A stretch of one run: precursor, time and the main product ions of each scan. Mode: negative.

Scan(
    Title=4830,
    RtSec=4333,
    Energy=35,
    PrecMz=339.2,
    masses=np.array([169.9, 183.0, 183.9, 196.9, 223.2, 239.3, 245.4, 268.3, 281.0, 295.4, 303.3, 320.6, 321.3, 323.3]),
    heights=np.array([5, 28, 8, 4, 2, 3, 3, 3, 5, 14, 4, 3, 100, 15])
)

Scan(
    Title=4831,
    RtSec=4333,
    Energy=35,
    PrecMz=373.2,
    masses=np.array([201.0, 205.3, 219.0, 230.9, 243.8, 257.3, 279.1, 295.4, 311.5, 315.2, 327.1, 329.2, 337.4, 342.4, 345.6, 353.4, 355.3, 357.2]),
    heights=np.array([4, 3, 6, 3, 3, 5, 3, 3, 3, 5, 9, 11, 14, 3, 3, 6, 100, 5])
)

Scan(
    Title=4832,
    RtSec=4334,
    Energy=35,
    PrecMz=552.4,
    masses=np.array([204.3, 221.9, 263.0, 337.0, 405.1, 408.2, 440.6, 453.1, 456.3, 464.5, 496.6, 508.5, 514.2, 516.1, 517.4, 529.8, 534.1, 534.9]),
    heights=np.array([11, 100, 11, 21, 63, 28, 27, 11, 74, 41, 12, 44, 50, 68, 17, 17, 27, 23])
)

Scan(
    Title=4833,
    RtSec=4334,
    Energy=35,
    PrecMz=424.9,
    masses=np.array([171.0, 282.0, 335.6, 340.3, 342.3, 353.3, 357.6, 362.4, 366.9, 378.5, 380.2, 380.9, 389.2, 394.3, 405.0, 406.1, 407.2, 409.1]),
    heights=np.array([11, 9, 10, 19, 9, 16, 15, 8, 13, 10, 19, 7, 23, 7, 22, 8, 100, 13])
)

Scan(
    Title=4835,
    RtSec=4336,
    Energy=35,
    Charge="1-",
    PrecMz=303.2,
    masses=np.array([285.2, 287.2]),
    heights=np.array([100, 4])
)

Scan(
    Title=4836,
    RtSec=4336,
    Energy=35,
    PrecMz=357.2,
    masses=np.array([187.0, 257.3, 271.3, 285.4, 295.3, 313.1, 323.4, 339.2, 341.3]),
    heights=np.array([2, 3, 2, 4, 3, 3, 4, 100, 17])
)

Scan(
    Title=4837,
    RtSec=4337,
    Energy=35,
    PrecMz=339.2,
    masses=np.array([183.1, 184.1, 197.1, 198.0, 271.4, 283.1, 293.5, 295.2, 311.0, 321.2, 322.1, 323.3, 339.4]),
    heights=np.array([28, 5, 3, 3, 3, 7, 2, 6, 3, 100, 9, 21, 3])
)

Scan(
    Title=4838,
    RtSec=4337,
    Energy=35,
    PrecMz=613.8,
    masses=np.array([299.1, 339.4, 355.3, 357.0, 389.1, 422.7, 435.4, 471.1, 485.2, 527.1, 534.5, 539.3, 545.3, 567.5, 568.1, 576.0, 595.3, 596.0]),
    heights=np.array([49, 32, 34, 37, 58, 30, 45, 30, 32, 40, 35, 33, 35, 100, 41, 44, 41, 75])
)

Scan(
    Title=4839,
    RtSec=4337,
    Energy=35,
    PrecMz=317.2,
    masses=np.array([270.9, 299.2]),
    heights=np.array([3, 100])
)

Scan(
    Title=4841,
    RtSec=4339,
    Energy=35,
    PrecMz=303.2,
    masses=np.array([285.2, 287.2]),
    heights=np.array([100, 4])
)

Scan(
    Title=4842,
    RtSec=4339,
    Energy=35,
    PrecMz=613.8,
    masses=np.array([255.4, 280.9, 329.9, 355.3, 441.6, 444.6, 507.2, 514.3, 539.6, 541.0, 545.4, 567.3, 569.0, 572.0, 577.2, 591.8, 595.5, 596.3]),
    heights=np.array([9, 11, 8, 16, 14, 17, 14, 9, 19, 11, 24, 60, 15, 7, 21, 9, 100, 31])
)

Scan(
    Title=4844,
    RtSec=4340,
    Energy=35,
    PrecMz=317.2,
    masses=np.array([273.2, 274.2, 299.3, 301.3]),
    heights=np.array([4, 2, 100, 4])
)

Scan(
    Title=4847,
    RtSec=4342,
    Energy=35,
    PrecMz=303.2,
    masses=np.array([285.2, 287.2]),
    heights=np.array([100, 2])
)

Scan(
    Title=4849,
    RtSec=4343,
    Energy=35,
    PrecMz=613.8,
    masses=np.array([344.8, 383.0, 409.4, 411.2, 458.1, 506.1, 517.0, 519.5, 539.2, 544.4, 545.5, 567.0, 568.3, 577.2, 578.1, 590.6, 595.2, 596.1]),
    heights=np.array([15, 20, 31, 45, 18, 16, 15, 26, 15, 24, 18, 100, 73, 34, 35, 19, 56, 24])
)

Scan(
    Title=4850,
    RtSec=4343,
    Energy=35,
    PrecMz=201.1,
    masses=np.array([58.9, 139.2, 143.1, 155.1, 157.0, 164.7, 183.0, 185.0]),
    heights=np.array([100, 19, 4, 32, 11, 20, 98, 21])
)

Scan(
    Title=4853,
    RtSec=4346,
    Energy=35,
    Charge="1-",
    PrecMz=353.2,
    masses=np.array([183.1, 255.3, 259.3, 289.3, 291.4, 297.4, 307.3, 309.2, 319.3, 335.3, 337.3]),
    heights=np.array([6, 2, 9, 2, 2, 3, 5, 5, 3, 100, 18])
)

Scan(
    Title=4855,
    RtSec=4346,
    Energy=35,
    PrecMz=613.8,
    masses=np.array([242.9, 261.9, 414.0, 481.1, 484.3, 518.3, 526.3, 527.5, 534.5, 546.4, 559.5, 567.3, 568.0, 570.3, 571.3, 574.3, 593.1, 595.2]),
    heights=np.array([40, 29, 22, 35, 18, 21, 31, 19, 18, 22, 39, 100, 43, 20, 42, 24, 33, 68])
)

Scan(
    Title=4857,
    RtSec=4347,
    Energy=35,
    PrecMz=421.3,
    masses=np.array([257.2, 301.1, 313.3, 325.5, 339.3, 343.1, 353.4, 355.4, 357.4, 365.1, 367.3, 373.4, 374.8, 385.4, 386.0, 403.1, 404.0, 405.0]),
    heights=np.array([12, 12, 30, 27, 75, 15, 67, 15, 100, 24, 15, 13, 26, 34, 50, 100, 20, 19])
)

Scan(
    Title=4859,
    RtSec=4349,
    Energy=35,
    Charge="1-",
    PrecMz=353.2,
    masses=np.array([225.2, 259.3, 265.2, 307.1, 309.3, 335.3, 337.3]),
    heights=np.array([2, 16, 3, 3, 6, 100, 15])
)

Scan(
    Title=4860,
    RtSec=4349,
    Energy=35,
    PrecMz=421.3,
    masses=np.array([212.6, 281.5, 325.2, 332.4, 335.7, 339.4, 341.1, 343.4, 353.4, 357.3, 363.1, 374.9, 375.5, 377.1, 377.8, 385.1, 391.2, 403.3]),
    heights=np.array([10, 23, 42, 5, 9, 40, 5, 19, 11, 27, 14, 9, 16, 10, 11, 40, 9, 100])
)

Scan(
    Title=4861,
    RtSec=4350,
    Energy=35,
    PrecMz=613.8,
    masses=np.array([198.9, 252.2, 265.6, 326.9, 344.2, 351.5, 372.5, 410.3, 436.4, 469.0, 472.3, 517.2, 568.4, 576.1, 577.5, 585.2, 595.4, 597.9]),
    heights=np.array([14, 12, 42, 26, 12, 29, 13, 34, 23, 19, 19, 41, 36, 27, 55, 21, 100, 13])
)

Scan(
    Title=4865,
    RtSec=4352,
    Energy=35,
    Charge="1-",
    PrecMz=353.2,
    masses=np.array([243.3, 259.3, 285.4, 306.2, 308.0, 309.0, 311.3, 317.4, 335.2, 336.4, 337.3]),
    heights=np.array([3, 12, 3, 2, 2, 8, 2, 3, 100, 2, 15])
)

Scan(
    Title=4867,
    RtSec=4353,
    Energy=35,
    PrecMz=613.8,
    masses=np.array([257.1, 317.1, 328.3, 411.5, 457.8, 465.3, 488.7, 518.2, 545.1, 546.0, 552.5, 556.1, 562.0, 567.2, 569.4, 577.0, 595.3, 596.2]),
    heights=np.array([14, 12, 11, 20, 57, 17, 22, 13, 30, 45, 40, 11, 24, 100, 15, 19, 58, 44])
)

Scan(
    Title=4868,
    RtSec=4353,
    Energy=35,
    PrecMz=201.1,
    masses=np.array([59.0, 72.9, 74.9, 92.9, 113.2, 121.3, 139.0, 143.0, 144.1, 154.7, 157.0, 171.2, 172.9, 183.3, 185.1, 186.0, 201.0]),
    heights=np.array([97, 5, 6, 21, 7, 3, 62, 18, 4, 4, 100, 14, 25, 58, 35, 14, 20])
)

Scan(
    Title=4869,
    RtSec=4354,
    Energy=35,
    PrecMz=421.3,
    masses=np.array([154.7, 247.1, 321.4, 325.4, 326.8, 333.4, 339.5, 341.5, 349.6, 353.0, 357.3, 375.1, 377.2, 383.1, 389.1, 403.0, 404.9, 406.4]),
    heights=np.array([10, 9, 15, 26, 8, 18, 18, 29, 25, 30, 91, 8, 29, 10, 8, 100, 11, 12])
)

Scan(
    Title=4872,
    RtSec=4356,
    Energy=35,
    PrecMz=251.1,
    masses=np.array([96.9, 139.1, 143.2, 155.0, 167.2, 179.1, 181.1, 183.0, 193.0, 194.8, 207.2, 209.3, 221.1, 222.2, 223.3, 233.1, 233.9, 251.1]),
    heights=np.array([12, 5, 5, 3, 4, 10, 3, 6, 3, 3, 35, 27, 8, 10, 25, 43, 17, 100])
)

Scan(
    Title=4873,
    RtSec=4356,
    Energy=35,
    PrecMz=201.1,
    masses=np.array([58.8, 59.5, 85.1, 86.9, 94.9, 107.0, 129.0, 133.2, 139.2, 143.2, 155.1, 156.2, 157.0, 158.2, 174.9, 183.0, 185.1]),
    heights=np.array([91, 5, 8, 7, 9, 6, 5, 8, 19, 3, 43, 10, 49, 3, 15, 100, 5])
)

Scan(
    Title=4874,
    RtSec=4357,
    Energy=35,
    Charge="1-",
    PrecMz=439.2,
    masses=np.array([182.9, 225.1, 235.2, 340.3, 341.2, 349.4, 363.1, 371.5, 377.4, 379.6, 393.3, 395.2, 396.3, 399.9, 401.3, 403.1, 421.1, 423.3]),
    heights=np.array([19, 19, 16, 46, 30, 32, 34, 22, 22, 15, 96, 37, 28, 15, 15, 12, 100, 21])
)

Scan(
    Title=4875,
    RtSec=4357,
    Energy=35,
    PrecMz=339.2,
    masses=np.array([183.1, 213.1, 243.3, 294.0, 295.3, 303.1, 311.2, 321.2, 323.1, 339.5]),
    heights=np.array([17, 3, 2, 3, 5, 6, 6, 100, 13, 5])
)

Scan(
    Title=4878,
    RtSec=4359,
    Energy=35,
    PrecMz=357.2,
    masses=np.array([229.3, 271.3, 283.3, 299.4, 311.2, 312.2, 313.3, 315.2, 323.3, 339.2, 340.1, 341.2]),
    heights=np.array([6, 2, 4, 4, 3, 4, 5, 2, 6, 100, 3, 10])
)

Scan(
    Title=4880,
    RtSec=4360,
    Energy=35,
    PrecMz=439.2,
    masses=np.array([177.2, 188.9, 202.1, 253.0, 283.5, 305.5, 339.1, 369.4, 375.2, 377.2, 393.3, 394.3, 395.0, 395.7, 401.1, 421.2, 421.8, 430.8]),
    heights=np.array([17, 14, 10, 13, 13, 14, 18, 11, 26, 12, 33, 21, 58, 31, 45, 100, 21, 12])
)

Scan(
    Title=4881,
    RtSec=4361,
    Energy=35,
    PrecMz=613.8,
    masses=np.array([329.0, 417.1, 423.1, 457.5, 467.3, 469.4, 492.4, 499.5, 512.3, 526.4, 552.1, 566.9, 567.6, 569.2, 571.9, 591.0, 595.0, 596.3]),
    heights=np.array([27, 42, 22, 21, 22, 31, 26, 30, 22, 23, 25, 61, 100, 48, 24, 30, 64, 99])
)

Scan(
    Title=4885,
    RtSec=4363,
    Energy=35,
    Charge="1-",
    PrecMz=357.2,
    masses=np.array([201.1, 215.2, 241.1, 285.3, 297.4, 299.2, 311.1, 323.3, 339.3, 341.4]),
    heights=np.array([2, 3, 2, 2, 4, 5, 3, 9, 100, 12])
)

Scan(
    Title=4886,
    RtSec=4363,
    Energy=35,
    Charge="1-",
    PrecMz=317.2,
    masses=np.array([299.2, 301.3]),
    heights=np.array([100, 3])
)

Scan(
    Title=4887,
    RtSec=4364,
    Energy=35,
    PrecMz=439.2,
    masses=np.array([178.8, 254.0, 307.1, 320.7, 349.3, 359.5, 360.3, 363.5, 371.2, 379.2, 381.3, 392.2, 393.3, 394.0, 405.2, 420.8, 421.5, 424.6]),
    heights=np.array([9, 10, 9, 13, 29, 14, 18, 15, 10, 24, 8, 16, 40, 21, 29, 100, 51, 8])
)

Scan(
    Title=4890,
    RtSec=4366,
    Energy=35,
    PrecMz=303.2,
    masses=np.array([285.3, 287.2]),
    heights=np.array([100, 3])
)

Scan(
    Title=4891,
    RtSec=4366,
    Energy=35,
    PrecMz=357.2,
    masses=np.array([231.1, 263.1, 271.1, 311.2, 313.2, 315.2, 323.3, 339.3, 340.5, 341.3]),
    heights=np.array([2, 2, 2, 4, 5, 5, 12, 100, 3, 11])
)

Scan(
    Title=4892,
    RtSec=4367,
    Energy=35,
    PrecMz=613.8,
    masses=np.array([361.0, 383.2, 391.9, 437.1, 469.4, 494.0, 500.9, 533.2, 567.2, 569.3, 578.2, 581.6, 585.1, 586.7, 595.2, 596.1, 605.0, 613.6]),
    heights=np.array([31, 55, 34, 26, 39, 39, 48, 27, 93, 59, 56, 24, 79, 31, 100, 52, 96, 28])
)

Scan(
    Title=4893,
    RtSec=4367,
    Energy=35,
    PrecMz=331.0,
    masses=np.array([146.8, 188.6, 215.9, 223.2, 225.3, 235.0, 247.0, 272.2, 284.6, 285.3, 287.2, 303.2, 304.5, 312.3, 313.3, 314.2, 315.4, 330.6]),
    heights=np.array([14, 6, 7, 4, 3, 4, 4, 2, 7, 9, 3, 3, 3, 19, 100, 14, 12, 6])
)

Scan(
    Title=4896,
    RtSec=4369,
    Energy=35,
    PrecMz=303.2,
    masses=np.array([285.3, 287.3]),
    heights=np.array([100, 3])
)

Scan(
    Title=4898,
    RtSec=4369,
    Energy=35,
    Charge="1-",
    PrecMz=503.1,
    masses=np.array([235.1, 241.4, 251.1, 279.3, 339.6, 351.4, 360.3, 385.0, 389.0, 409.5, 428.9, 443.2, 447.7, 457.3, 460.6, 466.8, 485.2, 496.7]),
    heights=np.array([3, 4, 100, 3, 4, 6, 3, 3, 4, 4, 9, 10, 8, 10, 4, 9, 23, 5])
)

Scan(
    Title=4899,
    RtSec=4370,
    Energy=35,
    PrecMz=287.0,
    masses=np.array([225.1, 227.0, 242.3, 251.1, 268.3, 269.2, 270.2]),
    heights=np.array([3, 3, 3, 100, 5, 16, 6])
)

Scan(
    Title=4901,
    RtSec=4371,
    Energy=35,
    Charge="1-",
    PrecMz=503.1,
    masses=np.array([251.2, 330.1, 373.3, 388.3, 391.4, 397.3, 409.5, 413.4, 433.5, 435.2, 443.1, 456.0, 457.3, 467.4, 485.1, 486.1]),
    heights=np.array([100, 4, 4, 3, 2, 3, 4, 2, 5, 5, 2, 3, 12, 4, 17, 3])
)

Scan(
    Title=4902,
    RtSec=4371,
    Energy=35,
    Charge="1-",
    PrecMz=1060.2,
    masses=np.array([809.2]),
    heights=np.array([100])
)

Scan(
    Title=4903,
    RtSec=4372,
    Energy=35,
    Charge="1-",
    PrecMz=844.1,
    masses=np.array([593.1]),
    heights=np.array([100])
)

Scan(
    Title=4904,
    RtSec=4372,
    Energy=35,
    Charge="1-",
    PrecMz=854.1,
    masses=np.array([558.1, 559.3, 602.5, 603.2, 809.2, 810.2]),
    heights=np.array([32, 35, 13, 65, 100, 4])
)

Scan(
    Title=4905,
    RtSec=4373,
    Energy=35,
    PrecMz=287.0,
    masses=np.array([242.3, 243.2, 251.2, 268.6, 269.3]),
    heights=np.array([3, 2, 100, 4, 6])
)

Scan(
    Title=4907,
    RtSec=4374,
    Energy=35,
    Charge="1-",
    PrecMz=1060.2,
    masses=np.array([809.2]),
    heights=np.array([100])
)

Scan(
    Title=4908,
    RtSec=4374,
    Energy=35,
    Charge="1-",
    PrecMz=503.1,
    masses=np.array([251.1, 457.2, 484.6]),
    heights=np.array([100, 6, 3])
)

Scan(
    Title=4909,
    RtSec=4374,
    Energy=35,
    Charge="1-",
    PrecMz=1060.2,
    masses=np.array([809.3, 810.3]),
    heights=np.array([100, 65])
)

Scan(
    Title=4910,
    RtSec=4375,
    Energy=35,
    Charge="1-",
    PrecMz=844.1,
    masses=np.array([593.1]),
    heights=np.array([100])
)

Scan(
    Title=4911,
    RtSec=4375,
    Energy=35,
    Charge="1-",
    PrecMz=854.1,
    masses=np.array([558.1, 559.2, 602.2, 603.1, 809.2, 810.2]),
    heights=np.array([44, 34, 3, 70, 100, 4])
)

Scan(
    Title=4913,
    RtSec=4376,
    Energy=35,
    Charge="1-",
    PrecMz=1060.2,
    masses=np.array([809.2]),
    heights=np.array([100])
)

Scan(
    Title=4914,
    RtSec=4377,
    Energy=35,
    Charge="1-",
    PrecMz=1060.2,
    masses=np.array([809.3, 810.3]),
    heights=np.array([100, 53])
)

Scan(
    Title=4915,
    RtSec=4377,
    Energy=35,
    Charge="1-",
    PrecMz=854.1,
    masses=np.array([557.5, 558.2, 559.3, 602.0, 603.1, 809.2]),
    heights=np.array([4, 37, 30, 3, 70, 100])
)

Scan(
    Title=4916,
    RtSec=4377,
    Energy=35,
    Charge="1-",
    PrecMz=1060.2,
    masses=np.array([809.2, 810.2, 811.2]),
    heights=np.array([31, 100, 32])
)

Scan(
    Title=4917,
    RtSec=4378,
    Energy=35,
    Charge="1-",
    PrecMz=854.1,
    masses=np.array([558.2, 559.2, 560.2, 603.1, 604.2, 809.2, 810.2]),
    heights=np.array([56, 42, 16, 97, 29, 100, 52])
)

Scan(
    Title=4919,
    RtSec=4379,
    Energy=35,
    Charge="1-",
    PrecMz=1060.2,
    masses=np.array([809.2, 810.2]),
    heights=np.array([100, 63])
)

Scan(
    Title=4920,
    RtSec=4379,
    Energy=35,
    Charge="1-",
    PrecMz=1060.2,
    masses=np.array([809.3, 810.3, 811.3]),
    heights=np.array([30, 100, 43])
)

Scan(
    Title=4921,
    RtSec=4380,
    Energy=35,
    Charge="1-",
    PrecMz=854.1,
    masses=np.array([558.2, 559.2, 560.2, 603.1, 604.1, 809.2, 810.3, 811.2]),
    heights=np.array([48, 56, 14, 100, 31, 100, 71, 3])
)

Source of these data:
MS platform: LTQ-FT (Thermo Fisher Scientific)
Sample: a blank or control run
Data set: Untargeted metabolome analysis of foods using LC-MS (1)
